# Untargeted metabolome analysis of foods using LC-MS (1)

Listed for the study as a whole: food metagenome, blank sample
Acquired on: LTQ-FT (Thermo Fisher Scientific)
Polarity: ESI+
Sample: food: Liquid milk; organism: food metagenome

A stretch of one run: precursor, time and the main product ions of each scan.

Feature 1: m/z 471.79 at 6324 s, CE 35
186.001;6 218.045;4 262.135;4 299.348;5 303.944;5 345.209;2 369.262;5 380.715;3 381.969;5 382.932;4 406.388;2 421.308;7 425.172;16 426.165;7 427.680;9 430.822;40 432.042;7 437.054;4 442.542;4 443.370;27 444.248;8 446.976;2 447.878;9 448.792;10 449.483;2 450.865;100 451.835;10 453.103;8 453.874;37 458.409;21 459.877;22 460.690;9 462.419;24 463.166;12 466.294;22 467.562;7

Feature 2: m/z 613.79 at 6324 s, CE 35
423.061;11 523.883;48 546.981;100 554.703;35 567.059;20 568.048;90 576.878;43 590.011;10 593.151;29 594.717;19 595.622;79 598.372;45

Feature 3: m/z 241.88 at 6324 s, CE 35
197.914;10 200.875;7 213.886;100 223.936;2

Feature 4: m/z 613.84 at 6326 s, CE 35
211.957;9 334.809;8 357.086;7 472.060;100 539.988;36 541.949;25 567.747;24 576.026;41 577.858;70 591.352;7 593.044;26 604.461;14

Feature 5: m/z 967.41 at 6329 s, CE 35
576.257;55 750.909;28 865.102;16 877.649;97 878.694;26 879.421;39 885.431;100 893.581;29 944.418;40 949.744;61

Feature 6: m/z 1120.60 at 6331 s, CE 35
837.461;74 889.947;68 990.365;79 1074.302;100

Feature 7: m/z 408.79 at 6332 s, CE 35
318.937;100 319.939;2 336.349;3 362.772;3 364.362;3 367.861;2 386.239;2 388.354;6 388.997;3 391.036;3 395.446;1 397.300;3 399.706;8

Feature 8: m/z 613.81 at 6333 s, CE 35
327.144;14 381.774;7 455.871;15 523.679;100 525.843;6 533.790;25 534.760;6 539.220;43 547.001;47 557.332;12 559.347;30 568.052;92 568.721;35 569.781;7 572.691;23 577.218;42 579.808;9 584.532;43 592.807;48 593.413;47 595.351;59 600.396;100 603.287;27 604.690;52 606.073;53 610.189;29

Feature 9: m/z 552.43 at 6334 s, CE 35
400.361;15 408.969;15 435.895;13 445.815;6 446.841;5 454.979;6 461.768;16 477.821;14 485.026;22 488.782;11 489.524;16 505.654;16 506.737;29 507.714;33 508.521;38 509.402;9 510.538;8 512.183;32 515.229;99 516.203;32 517.691;38 521.192;12 522.746;14 523.923;19 524.787;16 529.399;7 530.188;32 531.859;100 533.799;11 536.313;5 537.455;23 543.112;16 544.348;25 546.508;15 549.095;9 550.098;7

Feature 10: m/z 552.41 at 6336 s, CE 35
363.771;10 367.830;10 424.141;8 424.746;10 430.983;11 435.081;18 436.273;16 445.966;9 446.823;30 447.992;17 461.799;100 462.957;20 477.747;88 478.869;21 488.367;15 489.928;20 494.441;55 495.942;34 498.717;13 505.805;28 506.875;14 507.689;23 508.851;32 510.813;10 511.784;21 515.216;50 516.251;78 529.437;13 530.704;60 532.323;19 533.949;11 534.793;21 539.099;36 539.905;30 541.990;12 543.954;69

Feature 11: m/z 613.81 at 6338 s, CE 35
306.116;21 307.205;19 358.321;16 359.273;27 368.135;33 465.842;9 506.872;7 514.016;22 523.748;100 533.754;8 534.973;29 540.998;15 547.415;23 551.705;16 567.674;16 569.715;55 572.886;16 577.297;59 585.965;19 593.549;65 598.890;36 601.419;60 604.796;36

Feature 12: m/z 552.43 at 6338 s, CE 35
388.438;25 405.987;6 408.949;26 421.117;4 423.418;4 446.851;7 451.005;10 451.920;33 461.828;12 462.801;7 464.496;25 477.875;39 478.978;17 480.861;41 490.723;14 504.910;7 507.218;71 507.965;83 508.819;12 513.651;35 514.692;49 516.328;39 517.023;16 521.476;12 522.661;62 523.389;23 525.023;19 525.965;100 528.629;95 529.962;40 531.097;37 532.047;64 534.956;14 538.127;32 546.795;26

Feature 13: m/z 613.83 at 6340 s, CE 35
484.000;30 523.848;100 533.049;18 534.052;35 534.995;31 555.308;48 567.868;25 568.859;25 574.697;51 587.805;66 592.644;65 594.386;49 595.462;23 596.342;24 598.698;20 608.828;25

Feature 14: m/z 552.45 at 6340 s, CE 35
378.301;27 379.913;21 409.110;14 422.763;10 439.374;23 445.662;7 461.666;35 463.225;8 463.905;20 477.821;100 478.776;21 479.505;8 480.888;13 495.699;7 497.523;7 502.293;38 506.193;49 507.966;49 508.850;37 510.801;10 511.603;26 513.743;15 514.689;11 515.595;79 516.821;11 522.333;64 523.598;30 524.340;30 531.577;52 533.716;20 537.322;20 538.267;8 538.889;31 542.794;10 543.737;7 545.404;26

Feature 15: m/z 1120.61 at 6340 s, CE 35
990.117;25 1024.425;100

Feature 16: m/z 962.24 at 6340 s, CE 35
916.604;100 938.832;39

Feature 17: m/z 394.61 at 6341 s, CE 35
201.103;3 234.074;6 271.965;8 299.816;8 301.859;8 304.050;9 318.910;32 320.053;3 321.927;7 322.934;7 332.905;10 338.258;4 348.943;21 350.726;14 351.688;4 353.043;15 353.848;41 364.335;16 365.680;47 366.439;10 371.338;34 371.987;21 372.985;20 374.048;39 374.990;10 375.748;5 376.884;30 378.813;11 379.682;22 380.424;71 381.427;6 383.765;30 385.476;100 386.147;28 391.978;3

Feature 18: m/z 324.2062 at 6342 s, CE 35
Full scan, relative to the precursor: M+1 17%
212.169;3 233.987;1 268.128;100 280.009;2 282.847;2 287.864;1 305.972;1 309.387;1

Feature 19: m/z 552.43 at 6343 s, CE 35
333.225;10 364.062;21 445.962;9 462.064;20 477.659;17 478.988;7 479.676;10 490.871;23 494.346;16 495.402;16 497.097;36 501.911;18 503.794;18 505.700;16 506.787;12 508.344;100 515.383;33 516.102;28 524.641;31 525.823;23 531.587;26 536.367;84 538.813;24 540.237;45

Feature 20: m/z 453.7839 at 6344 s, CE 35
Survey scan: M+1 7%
318.882;2 319.954;4 363.832;100 364.943;2 379.827;5 381.204;3 408.867;21 424.485;2 432.847;2 438.411;1

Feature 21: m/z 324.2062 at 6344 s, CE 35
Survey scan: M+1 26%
212.123;1 268.221;100 294.957;1 312.219;2 315.321;3

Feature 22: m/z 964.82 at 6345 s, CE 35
924.507;100

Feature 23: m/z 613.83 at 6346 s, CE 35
287.054;19 523.769;56 524.893;24 541.571;11 549.193;63 552.892;15 567.126;42 567.933;13 569.704;38 572.854;16 573.496;100 576.764;33 577.656;23 581.118;81 583.644;65 585.045;20 590.725;54 592.670;36 593.351;45 595.937;47 600.011;80 607.842;47

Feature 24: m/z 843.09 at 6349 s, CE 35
564.926;9 713.641;17 768.530;12 769.497;15 796.679;26 818.152;100

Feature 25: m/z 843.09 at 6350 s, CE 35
668.681;50 713.651;58 730.134;65 752.808;76 819.340;100

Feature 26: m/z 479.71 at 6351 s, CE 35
348.007;2 389.822;100 390.795;3 405.797;3 416.185;3 424.682;3 434.748;52 435.792;34 436.996;3 442.103;5 449.360;4 457.333;6 457.940;8 459.343;10 461.068;5 462.185;9 466.198;1

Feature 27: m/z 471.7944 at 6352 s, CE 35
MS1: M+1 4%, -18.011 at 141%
319.089;2 321.106;5 340.654;2 365.852;2 380.980;3 381.989;13 382.802;2 392.009;7 397.068;5 406.334;9 407.802;28 409.838;7 413.192;4 426.124;10 429.052;8 429.791;7 430.879;19 431.763;6 432.742;3 434.714;34 435.350;20 439.166;14 440.329;7 441.228;6 444.388;2 447.455;4 448.207;12 450.987;19 451.856;16 452.847;5 453.900;100 457.367;47 458.034;34 458.804;2 462.499;33 467.409;24

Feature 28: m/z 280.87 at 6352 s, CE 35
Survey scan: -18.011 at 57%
172.959;3 175.020;3 190.930;3 216.820;3 221.142;4 232.833;2 234.981;10 237.104;1 238.964;2 249.035;10 251.206;1 252.808;3 262.920;100 265.070;64 267.081;10 277.907;3

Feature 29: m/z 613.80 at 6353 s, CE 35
329.844;17 361.875;14 466.006;47 468.921;11 508.372;15 523.893;69 524.802;87 541.351;27 542.080;66 567.376;18 572.963;37 576.834;100 577.761;100 581.040;43 583.343;26 584.713;11 585.992;18 590.222;54 590.874;77 592.699;58 595.486;29 600.305;96 604.781;44

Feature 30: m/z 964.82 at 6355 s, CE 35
294.311;100 419.596;22 456.790;37 794.766;56

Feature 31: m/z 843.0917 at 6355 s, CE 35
713.575;41 714.665;13 753.475;53 805.595;63 806.461;27 813.371;66 815.452;50 819.028;100 838.912;10

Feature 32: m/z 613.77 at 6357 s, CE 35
307.252;5 311.299;9 465.670;37 468.956;9 475.194;9 483.078;13 523.748;100 539.555;7 541.454;12 567.702;22 572.484;13 576.546;46 577.242;27 585.352;19 587.522;7 588.543;62 590.173;4 591.141;44 592.607;29 599.060;4 606.202;38

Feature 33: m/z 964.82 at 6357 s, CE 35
488.441;17 773.182;10 835.521;8 939.940;100

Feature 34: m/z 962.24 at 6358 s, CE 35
428.344;100 440.827;60

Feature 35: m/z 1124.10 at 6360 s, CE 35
469.469;31 743.240;43 780.327;38 958.407;65 1070.532;100

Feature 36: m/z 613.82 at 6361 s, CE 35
305.208;20 485.047;27 523.786;54 537.525;24 541.624;13 568.211;10 569.668;12 573.719;17 576.458;97 577.320;17 592.785;100 596.185;27 603.845;25

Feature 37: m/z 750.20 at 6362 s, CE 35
453.964;64 621.788;44 669.606;100 703.407;18 713.446;34 727.649;57

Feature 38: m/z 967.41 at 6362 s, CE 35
893.284;100 953.291;53

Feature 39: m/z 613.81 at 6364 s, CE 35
480.120;20 523.752;31 524.874;12 539.902;46 566.167;45 572.764;13 577.754;38 581.290;62 588.131;100

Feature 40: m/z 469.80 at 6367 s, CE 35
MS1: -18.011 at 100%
283.094;7 304.901;5 355.710;6 379.921;3 395.845;7 398.108;6 408.012;13 410.966;11 423.433;5 425.987;4 427.086;17 428.727;18 433.032;44 433.908;24 439.153;20 440.240;9 443.297;11 445.173;15 446.744;100 448.895;46 449.949;40 451.732;51 455.658;40 456.258;32 458.172;10 460.518;42 464.486;41
